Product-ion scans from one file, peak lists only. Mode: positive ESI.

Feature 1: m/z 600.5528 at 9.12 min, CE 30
strong (>30%): 600.5522
weak (<5%): 57.0705 71.0861 95.0860 150.1342 313.2731 322.3301

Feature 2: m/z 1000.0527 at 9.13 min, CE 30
strong (>30%): 494.5293 506.5294
medium (5-30%): 256.2633 268.2997

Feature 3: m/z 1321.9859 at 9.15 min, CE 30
strong (>30%): 1321.9828
medium (5-30%): 245.9367 247.9321 250.9121
weak (<5%): 95.0107 146.8841 185.9488 246.9212 248.9160 265.9433 299.9272 321.9292 342.9211 786.0032 888.5852 977.9623 985.3177 989.9763 1074.1038 1077.9595 1089.9695 1189.9584

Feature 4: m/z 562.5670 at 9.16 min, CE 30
strong (>30%): 59.0611

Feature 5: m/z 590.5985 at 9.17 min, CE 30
strong (>30%): 59.0610

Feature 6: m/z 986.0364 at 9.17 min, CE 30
strong (>30%): 480.5138 506.5294
medium (5-30%): 256.2634 268.2997

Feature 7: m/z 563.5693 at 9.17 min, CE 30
strong (>30%): 59.0611
medium (5-30%): 60.0644

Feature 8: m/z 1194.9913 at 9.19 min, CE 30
strong (>30%): 495.2661 532.5455 663.4541
medium (5-30%): 266.2843 268.2998 327.0780 383.1407 439.2033 551.3289 607.3914

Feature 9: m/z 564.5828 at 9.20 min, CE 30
strong (>30%): 59.0610

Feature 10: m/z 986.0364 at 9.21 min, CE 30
strong (>30%): 480.5135 506.5292
medium (5-30%): 256.2632 268.2996

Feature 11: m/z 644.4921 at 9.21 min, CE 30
strong (>30%): 59.0611
weak (<5%): 130.1591 586.4389

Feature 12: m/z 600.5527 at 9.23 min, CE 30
strong (>30%): 600.5521
weak (<5%): 57.0705 142.1591 150.1341 313.2737 322.3302
